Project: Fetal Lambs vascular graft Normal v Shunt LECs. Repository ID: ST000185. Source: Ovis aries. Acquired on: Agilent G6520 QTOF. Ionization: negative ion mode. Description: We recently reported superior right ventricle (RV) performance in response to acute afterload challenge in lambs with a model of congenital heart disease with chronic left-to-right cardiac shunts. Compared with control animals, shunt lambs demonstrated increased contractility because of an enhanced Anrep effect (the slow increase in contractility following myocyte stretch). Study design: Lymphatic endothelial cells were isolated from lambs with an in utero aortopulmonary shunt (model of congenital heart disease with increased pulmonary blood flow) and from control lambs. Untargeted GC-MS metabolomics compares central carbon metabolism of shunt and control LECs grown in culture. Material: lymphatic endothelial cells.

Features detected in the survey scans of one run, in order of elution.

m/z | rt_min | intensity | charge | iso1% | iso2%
769.986 | 15.86 | 2.7e3 | 1 | 37 | -
603.005 | 15.86 | 2.0e3 | - | - | -
433.294 | 15.86 | 1.4e3 | - | - | -
785.960 | 15.88 | 4.4e3 | 1 | 30 | 55
171.067 | 15.88 | 3.1e3 | - | - | -
823.917 | 15.88 | 2.7e3 | 1 | 29 | 43
801.933 | 15.88 | 2.5e3 | 1 | 33 | 34
127.076 | 15.88 | 1.8e3 | - | - | -
791.967 | 15.88 | 1.4e3 | - | - | -
722.953 | 15.90 | 1.3e3 | - | - | -
241.006 | 15.91 | 2.8e3 | - | - | -
386.831 | 15.91 | 1.4e3 | - | - | -
346.841 | 15.93 | 2.8e3 | - | - | -
154.944 | 15.93 | 2.3e3 | - | - | -
394.816 | 15.93 | 1.6e3 | - | - | -
172.956 | 15.95 | 3.1e3 | - | - | -
402.804 | 15.95 | 2.9e3 | - | - | -
280.872 | 15.95 | 2.3e3 | - | - | -
332.826 | 15.95 | 1.7e3 | - | - | -
194.933 | 15.95 | 1.4e3 | - | - | -
362.818 | 15.96 | 2.4e3 | - | - | -
488.764 | 15.96 | 2.2e3 | - | - | -
410.812 | 15.96 | 1.7e3 | - | - | -
538.727 | 15.96 | 1.7e3 | - | - | -
378.799 | 15.96 | 1.6e3 | - | - | -
272.832 | 15.96 | 1.4e3 | - | - | -
382.813 | 15.98 | 3.1e3 | - | - | -
996.009 | 15.98 | 2.2e3 | - | - | -
290.847 | 15.98 | 1.6e3 | - | - | -
458.779 | 15.98 | 1.4e3 | - | - | -
294.817 | 16.00 | 2.3e3 | - | - | -
330.859 | 16.00 | 1.9e3 | - | - | -
400.793 | 16.00 | 1.9e3 | - | - | -
380.821 | 16.01 | 2.6e3 | - | - | -
560.709 | 16.01 | 1.9e3 | - | - | -
540.719 | 16.01 | 1.7e3 | - | - | -
376.814 | 16.01 | 1.7e3 | - | - | -
77.040 | 16.01 | 1.7e3 | - | - | -
454.752 | 16.01 | 1.6e3 | - | - | -
398.790 | 16.03 | 4.6e3 | - | - | -
554.702 | 16.03 | 2.5e3 | - | - | -
316.842 | 16.03 | 2.1e3 | - | - | -
438.778 | 16.03 | 1.7e3 | - | - | -
176.983 | 16.05 | 2.4e3 | - | - | -
554.709 | 16.05 | 2.2e3 | - | - | -
436.752 | 16.05 | 2.1e3 | - | - | -
410.807 | 16.05 | 2.1e3 | - | - | -
394.812 | 16.05 | 1.7e3 | - | - | -
200.945 | 16.06 | 4.8e3 | - | - | -
137.024 | 16.06 | 3.3e3 | - | - | -
576.689 | 16.06 | 3.0e3 | - | - | -
274.871 | 16.06 | 2.1e3 | - | - | -
296.848 | 16.06 | 2.0e3 | - | - | -
516.744 | 16.06 | 2.0e3 | - | - | -
242.879 | 16.06 | 1.3e3 | - | - | -
358.840 | 16.08 | 4.3e3 | - | - | -
236.909 | 16.08 | 1.9e3 | - | - | -
258.886 | 16.08 | 1.6e3 | - | - | -
254.978 | 16.08 | 1.4e3 | - | - | -
881.024 | 16.10 | 2.0e3 | - | - | -
556.695 | 16.10 | 1.8e3 | - | - | -
330.868 | 16.10 | 1.7e3 | - | - | -
376.810 | 16.11 | 1.8e3 | - | - | -
496.759 | 16.11 | 1.5e3 | - | - | -
624.662 | 16.11 | 1.4e3 | - | - | -
494.762 | 16.15 | 3.6e3 | - | - | -
592.691 | 16.15 | 2.8e3 | - | - | -
356.990 | 16.16 | 1.8e3 | - | - | -
614.709 | 16.16 | 1.5e3 | - | - | -
392.794 | 16.16 | 1.4e3 | - | - | -
238.891 | 16.18 | 4.4e3 | - | - | -
414.780 | 16.18 | 3.0e3 | - | - | -
572.672 | 16.18 | 1.6e3 | - | - | -
410.812 | 16.20 | 1.6e3 | - | - | -
478.791 | 16.20 | 1.5e3 | - | - | -
652.666 | 16.20 | 1.5e3 | - | - | -
192.996 | 16.21 | 2.5e3 | - | - | -
154.939 | 16.21 | 1.8e3 | - | - | -
316.845 | 16.21 | 1.5e3 | - | - | -
216.996 | 16.23 | 4.6e3 | - | - | -
512.732 | 16.23 | 2.0e3 | - | - | -
534.718 | 16.23 | 1.3e3 | - | - | -
171.006 | 16.25 | 3.8e3 | - | - | -
456.806 | 16.25 | 3.1e3 | - | - | -
570.679 | 16.25 | 2.3e3 | - | - | -
610.679 | 16.25 | 1.8e3 | - | - | -
452.734 | 16.25 | 1.6e3 | - | - | -
594.689 | 16.25 | 1.4e3 | - | - | -
592.699 | 16.26 | 2.9e3 | - | - | -
474.775 | 16.26 | 2.5e3 | - | - | -
376.814 | 16.26 | 1.7e3 | - | - | -
594.654 | 16.26 | 1.5e3 | - | - | -
178.969 | 16.28 | 1.4e3 | - | - | -
316.841 | 16.28 | 1.4e3 | - | - | -
156.929 | 16.28 | 1.3e3 | - | - | -
217.912 | 16.30 | 1.4e3 | - | - | -
414.776 | 16.31 | 3.1e3 | - | - | -
630.685 | 16.31 | 2.2e3 | - | - | -
450.727 | 16.33 | 4.8e3 | - | - | -
244.962 | 16.33 | 1.3e3 | - | - | -
532.718 | 16.35 | 2.7e3 | - | - | -
264.038 | 16.35 | 1.4e3 | - | - | -
290.851 | 16.36 | 1.8e3 | - | - | -
766.593 | 16.36 | 1.5e3 | - | - | -
348.800 | 16.36 | 1.4e3 | - | - | -
254.878 | 16.38 | 4.9e3 | - | - | -
384.991 | 16.38 | 2.8e3 | - | - | -
192.883 | 16.38 | 1.8e3 | - | - | -
520.912 | 16.38 | 1.7e3 | - | - | -
400.964 | 16.40 | 2.7e3 | - | - | -
498.925 | 16.41 | 1.3e3 | - | - | -
192.994 | 16.43 | 2.8e3 | - | - | -
452.725 | 16.45 | 2.3e3 | - | - | -
136.914 | 16.46 | 5.2e3 | - | - | -
428.746 | 16.46 | 3.7e3 | - | - | -
425.080 | 16.46 | 2.8e3 | - | - | -
728.640 | 16.46 | 1.7e3 | - | - | -
370.805 | 16.46 | 1.5e3 | - | - | -
412.779 | 16.48 | 4.9e3 | - | - | -
308.795 | 16.48 | 4.7e3 | - | - | -
523.046 | 16.48 | 1.5e3 | - | - | -
864.571 | 16.48 | 1.4e3 | - | - | -
648.658 | 16.48 | 1.4e3 | - | - | -
550.694 | 16.48 | 1.4e3 | - | - | -
746.613 | 16.48 | 1.4e3 | - | - | -
156.927 | 16.48 | 1.3e3 | - | - | -
548.693 | 16.50 | 2.8e3 | - | - | -
646.659 | 16.50 | 2.4e3 | - | - | -
474.780 | 16.50 | 2.4e3 | - | - | -
332.826 | 16.50 | 1.8e3 | - | - | -
156.989 | 16.50 | 1.6e3 | - | - | -
236.906 | 16.50 | 1.4e3 | - | - | -
490.746 | 16.51 | 3.8e3 | - | - | -
626.667 | 16.51 | 2.5e3 | - | - | -
744.620 | 16.51 | 2.2e3 | - | - | -
354.830 | 16.51 | 2.0e3 | - | - | -
640.644 | 16.51 | 1.7e3 | - | - | -
760.595 | 16.51 | 1.7e3 | - | - | -
624.670 | 16.53 | 5.3e3 | - | - | -
510.736 | 16.53 | 5.1e3 | - | - | -
194.928 | 16.53 | 4.4e3 | - | - | -
526.711 | 16.53 | 3.8e3 | - | - | -
272.831 | 16.53 | 3.7e3 | - | - | -
294.819 | 16.53 | 3.5e3 | - | - | -
406.764 | 16.53 | 2.9e3 | - | - | -
662.635 | 16.53 | 2.2e3 | - | - | -
610.688 | 16.53 | 2.1e3 | - | - | -
564.669 | 16.53 | 2.1e3 | - | - | -
176.923 | 16.53 | 1.9e3 | - | - | -
668.642 | 16.53 | 1.8e3 | - | - | -
310.793 | 16.53 | 1.6e3 | - | - | -
542.686 | 16.53 | 1.6e3 | - | - | -
468.700 | 16.53 | 1.5e3 | - | - | -
368.807 | 16.55 | 4.7e3 | - | - | -
430.739 | 16.55 | 2.7e3 | - | - | -
270.841 | 16.55 | 2.7e3 | - | - | -
506.721 | 16.55 | 2.3e3 | - | - | -
392.787 | 16.55 | 2.2e3 | - | - | -
586.652 | 16.55 | 1.8e3 | - | - | -
528.708 | 16.55 | 1.7e3 | - | - | -
290.850 | 16.55 | 1.7e3 | - | - | -
512.740 | 16.55 | 1.5e3 | - | - | -
782.571 | 16.55 | 1.5e3 | - | - | -
664.630 | 16.55 | 1.4e3 | - | - | -
880.541 | 16.55 | 1.4e3 | - | - | -
504.730 | 16.56 | 4.2e3 | - | - | -
190.883 | 16.56 | 3.8e3 | - | - | -
466.702 | 16.56 | 2.6e3 | - | - | -
684.615 | 16.56 | 1.8e3 | - | - | -
235.005 | 16.60 | 3.7e3 | - | - | -
322.044 | 16.60 | 2.5e3 | - | - | -
579.946 | 16.60 | 2.4e3 | - | - | -
132.936 | 16.60 | 1.4e3 | - | - | -
617.904 | 16.61 | 2.1e3 | - | - | -
519.934 | 16.61 | 1.9e3 | - | - | -
721.882 | 16.61 | 1.8e3 | - | - | -
482.092 | 16.61 | 1.5e3 | - | - | -
503.962 | 16.63 | 3.1e3 | - | - | -
541.921 | 16.63 | 1.8e3 | - | - | -
623.910 | 16.63 | 1.8e3 | - | - | -
211.001 | 16.63 | 1.8e3 | - | - | -
442.977 | 16.63 | 1.7e3 | - | - | -
487.988 | 16.63 | 1.7e3 | - | - | -
202.979 | 16.65 | 2.8e3 | - | - | -
187.001 | 16.65 | 2.7e3 | - | - | -
525.946 | 16.65 | 1.8e3 | - | - | -
693.114 | 16.65 | 1.7e3 | - | - | -
458.954 | 16.65 | 1.6e3 | - | - | -
585.967 | 16.66 | 1.6e3 | - | - | -
370.809 | 16.68 | 1.9e3 | - | - | -
378.808 | 16.68 | 1.6e3 | - | - | -
294.897 | 16.68 | 1.5e3 | - | - | -
207.067 | 16.68 | 1.5e3 | - | - | -
207.065 | 16.70 | 1.8e3 | - | - | -
292.838 | 16.71 | 3.4e3 | - | - | -
192.996 | 16.71 | 2.5e3 | - | - | -
188.939 | 16.71 | 1.7e3 | - | - | -
244.962 | 16.71 | 1.5e3 | - | - | -
564.700 | 16.71 | 1.3e3 | - | - | -
414.803 | 16.73 | 2.5e3 | - | - | -
548.724 | 16.73 | 2.4e3 | - | - | -
416.797 | 16.73 | 2.0e3 | - | - | -
358.857 | 16.73 | 1.7e3 | - | - | -
514.754 | 16.73 | 1.4e3 | - | - | -
272.857 | 16.73 | 1.4e3 | - | - | -
400.793 | 16.75 | 2.0e3 | - | - | -
576.720 | 16.75 | 1.5e3 | - | - | -
398.806 | 16.75 | 1.3e3 | - | - | -
474.809 | 16.75 | 1.3e3 | - | - | -
258.860 | 16.76 | 3.9e3 | - | - | -
158.941 | 16.76 | 2.0e3 | - | - | -
550.725 | 16.76 | 1.3e3 | - | - | -
292.843 | 16.78 | 3.5e3 | - | - | -
370.816 | 16.78 | 2.3e3 | - | - | -
668.691 | 16.78 | 2.1e3 | - | - | -
434.778 | 16.78 | 1.9e3 | - | - | -
418.805 | 16.78 | 1.8e3 | - | - | -
378.813 | 16.78 | 1.7e3 | - | - | -
394.804 | 16.78 | 1.7e3 | - | - | -
330.805 | 16.78 | 1.7e3 | - | - | -
192.886 | 16.78 | 1.4e3 | - | - | -
332.855 | 16.78 | 1.4e3 | - | - | -
392.811 | 16.78 | 1.3e3 | - | - | -
134.925 | 16.80 | 3.6e3 | - | - | -
254.901 | 16.80 | 3.0e3 | - | - | -
252.903 | 16.80 | 2.5e3 | - | - | -
154.942 | 16.80 | 1.9e3 | - | - | -
278.849 | 16.80 | 1.9e3 | - | - | -
338.837 | 16.81 | 1.5e3 | - | - | -
122.967 | 16.81 | 1.4e3 | - | - | -
532.755 | 16.83 | 2.8e3 | - | - | -
214.936 | 16.83 | 2.4e3 | - | - | -
548.730 | 16.83 | 2.3e3 | - | - | -
252.850 | 16.83 | 2.3e3 | - | - | -
260.887 | 16.83 | 2.2e3 | - | - | -
242.882 | 16.83 | 1.8e3 | - | - | -
190.893 | 16.83 | 1.6e3 | - | - | -
478.824 | 16.83 | 1.5e3 | - | - | -
476.813 | 16.83 | 1.4e3 | - | - | -
276.866 | 16.85 | 4.0e3 | - | - | -
314.832 | 16.85 | 3.0e3 | - | - | -
354.834 | 16.85 | 2.5e3 | - | - | -
434.785 | 16.85 | 2.2e3 | - | - | -
652.716 | 16.85 | 2.0e3 | - | - | -
200.952 | 16.85 | 1.7e3 | - | - | -
116.962 | 16.85 | 1.3e3 | - | - | -
412.809 | 16.86 | 4.0e3 | - | - | -
390.813 | 16.86 | 3.3e3 | - | - | -
254.897 | 16.86 | 2.7e3 | - | - | -
516.778 | 16.88 | 1.8e3 | - | - | -
494.798 | 16.90 | 3.1e3 | - | - | -
274.834 | 16.90 | 2.8e3 | - | - | -
179.009 | 16.90 | 2.6e3 | - | - | -
750.679 | 16.90 | 1.5e3 | - | - | -
432.769 | 16.90 | 1.4e3 | - | - | -
410.808 | 16.91 | 1.7e3 | - | - | -
610.723 | 16.91 | 1.6e3 | - | - | -
712.714 | 16.91 | 1.6e3 | - | - | -
576.793 | 16.91 | 1.4e3 | - | - | -
244.966 | 16.93 | 1.6e3 | - | - | -
512.759 | 16.93 | 1.5e3 | - | - | -
646.707 | 16.95 | 3.9e3 | - | - | -
276.870 | 16.95 | 3.4e3 | - | - | -
354.841 | 16.95 | 2.7e3 | - | - | -
214.933 | 16.95 | 2.6e3 | - | - | -
340.856 | 16.95 | 1.6e3 | - | - | -
372.813 | 16.96 | 3.2e3 | - | - | -
760.653 | 16.96 | 1.7e3 | - | - | -
474.805 | 16.96 | 1.7e3 | - | - | -
308.814 | 16.96 | 1.5e3 | - | - | -
249.016 | 16.98 | 3.6e3 | - | - | -
630.729 | 16.98 | 3.2e3 | - | - | -
668.731 | 16.98 | 2.6e3 | - | - | -
428.774 | 16.98 | 1.8e3 | - | - | -
358.863 | 16.98 | 1.7e3 | - | - | -
514.766 | 16.98 | 1.5e3 | - | - | -
510.771 | 17.00 | 3.9e3 | - | - | -
526.746 | 17.00 | 2.8e3 | - | - | -
548.728 | 17.00 | 2.2e3 | - | - | -
296.866 | 17.00 | 1.6e3 | - | - | -
216.999 | 17.01 | 4.2e3 | - | - | -
412.808 | 17.01 | 4.0e3 | - | - | -
318.875 | 17.01 | 3.2e3 | - | - | -
192.996 | 17.01 | 2.8e3 | - | - | -
614.750 | 17.01 | 2.2e3 | - | - | -
234.902 | 17.03 | 4.0e3 | - | - | -
356.836 | 17.03 | 3.2e3 | - | - | -
370.822 | 17.03 | 2.2e3 | - | - | -
158.932 | 17.03 | 2.0e3 | - | - | -
476.804 | 17.03 | 1.5e3 | - | - | -
212.890 | 17.05 | 1.3e3 | - | - | -
374.839 | 17.06 | 3.8e3 | - | - | -
274.836 | 17.06 | 2.4e3 | - | - | -
414.810 | 17.06 | 2.0e3 | - | - | -
354.848 | 17.08 | 2.8e3 | - | - | -
588.747 | 17.08 | 1.9e3 | - | - | -
528.741 | 17.08 | 1.4e3 | - | - | -
692.717 | 17.08 | 1.4e3 | - | - | -
171.138 | 17.08 | 1.3e3 | - | - | -
154.939 | 17.10 | 1.4e3 | - | - | -
728.707 | 17.11 | 3.2e3 | - | - | -
334.853 | 17.13 | 4.9e3 | - | - | -
662.684 | 17.13 | 2.2e3 | - | - | -
592.773 | 17.15 | 4.8e3 | - | - | -
712.725 | 17.15 | 1.8e3 | - | - | -
530.741 | 17.15 | 1.6e3 | - | - | -
864.638 | 17.15 | 1.6e3 | - | - | -
370.826 | 17.18 | 2.5e3 | - | - | -
436.837 | 17.18 | 1.7e3 | - | - | -
194.880 | 17.18 | 1.6e3 | - | - | -
648.698 | 17.18 | 1.3e3 | - | - | -
178.973 | 17.20 | 4.8e3 | - | - | -
554.811 | 17.20 | 2.5e3 | - | - | -
192.998 | 17.20 | 2.2e3 | - | - | -
388.787 | 17.20 | 1.4e3 | - | - | -
554.818 | 17.21 | 2.4e3 | - | - | -
216.996 | 17.23 | 4.5e3 | - | - | -
292.917 | 17.23 | 1.4e3 | - | - | -
690.748 | 17.25 | 2.8e3 | - | - | -
252.907 | 17.25 | 2.5e3 | - | - | -
338.830 | 17.25 | 1.4e3 | - | - | -
272.866 | 17.25 | 1.3e3 | - | - | -
640.700 | 17.26 | 2.2e3 | - | - | -
470.791 | 17.26 | 1.5e3 | - | - | -
412.873 | 17.28 | 3.2e3 | - | - | -
252.904 | 17.28 | 2.1e3 | - | - | -
490.783 | 17.30 | 2.8e3 | - | - | -
258.871 | 17.30 | 1.8e3 | - | - | -
530.746 | 17.30 | 1.5e3 | - | - | -
648.706 | 17.30 | 1.5e3 | - | - | -
786.651 | 17.31 | 1.4e3 | - | - | -
356.843 | 17.33 | 3.0e3 | - | - | -
312.815 | 17.33 | 1.7e3 | - | - | -
192.994 | 17.35 | 2.4e3 | - | - | -
730.691 | 17.35 | 1.5e3 | - | - | -
628.719 | 17.36 | 1.4e3 | - | - | -
156.936 | 17.38 | 2.0e3 | - | - | -
828.650 | 17.38 | 1.6e3 | - | - | -
506.763 | 17.38 | 1.5e3 | - | - | -
668.764 | 17.40 | 4.7e3 | - | - | -
744.685 | 17.40 | 4.0e3 | - | - | -
410.810 | 17.40 | 1.5e3 | - | - | -
612.741 | 17.40 | 1.4e3 | - | - | -
218.927 | 17.41 | 1.8e3 | - | - | -
826.680 | 17.43 | 1.7e3 | - | - | -
712.716 | 17.43 | 1.4e3 | - | - | -
842.659 | 17.45 | 2.2e3 | - | - | -
662.697 | 17.45 | 1.6e3 | - | - | -
530.740 | 17.45 | 1.5e3 | - | - | -
394.822 | 17.45 | 1.4e3 | - | - | -
388.782 | 17.45 | 1.3e3 | - | - | -
670.735 | 17.46 | 2.0e3 | - | - | -
370.827 | 17.48 | 2.6e3 | - | - | -
956.601 | 17.48 | 1.6e3 | - | - | -
252.848 | 17.50 | 3.2e3 | - | - | -
626.720 | 17.50 | 2.3e3 | - | - | -
822.668 | 17.50 | 1.5e3 | - | - | -
804.700 | 17.51 | 3.5e3 | - | - | -
610.736 | 17.51 | 2.3e3 | - | - | -
474.810 | 17.51 | 2.2e3 | - | - | -
766.668 | 17.51 | 1.6e3 | - | - | -
190.892 | 17.51 | 1.3e3 | - | - | -
708.701 | 17.53 | 2.7e3 | - | - | -
738.679 | 17.53 | 2.6e3 | - | - | -
760.660 | 17.55 | 2.7e3 | - | - | -
724.687 | 17.55 | 2.2e3 | - | - | -
274.839 | 17.55 | 1.5e3 | - | - | -
508.755 | 17.55 | 1.5e3 | - | - | -
276.876 | 17.55 | 1.3e3 | - | - | -
372.822 | 17.56 | 3.3e3 | - | - | -
494.794 | 17.56 | 1.8e3 | - | - | -
158.927 | 17.58 | 3.0e3 | - | - | -
532.834 | 17.58 | 2.9e3 | - | - | -
572.769 | 17.58 | 2.8e3 | - | - | -
626.715 | 17.58 | 2.4e3 | - | - | -
940.630 | 17.58 | 2.0e3 | - | - | -
292.847 | 17.58 | 1.9e3 | - | - | -
235.005 | 17.60 | 3.9e3 | - | - | -
746.674 | 17.60 | 1.9e3 | - | - | -
662.704 | 17.60 | 1.7e3 | - | - | -
258.872 | 17.60 | 1.5e3 | - | - | -
590.740 | 17.60 | 1.3e3 | - | - | -
942.608 | 17.61 | 1.6e3 | - | - | -
686.725 | 17.63 | 2.5e3 | - | - | -
806.676 | 17.63 | 2.3e3 | - | - | -
844.635 | 17.63 | 1.9e3 | - | - | -
492.782 | 17.63 | 1.9e3 | - | - | -
454.815 | 17.63 | 1.7e3 | - | - | -
956.609 | 17.63 | 1.7e3 | - | - | -
196.926 | 17.63 | 1.6e3 | - | - | -
820.677 | 17.65 | 3.8e3 | - | - | -
452.814 | 17.65 | 3.7e3 | - | - | -
702.714 | 17.65 | 1.6e3 | 1 | 50 | -
722.701 | 17.66 | 5.1e3 | 1 | 10 | -
836.648 | 17.66 | 1.9e3 | - | - | -
526.751 | 17.66 | 1.8e3 | - | - | -
476.813 | 17.66 | 1.3e3 | - | - | -
504.766 | 17.68 | 5.2e3 | - | - | -
468.810 | 17.68 | 2.6e3 | - | - | -
332.875 | 17.70 | 3.9e3 | - | - | -
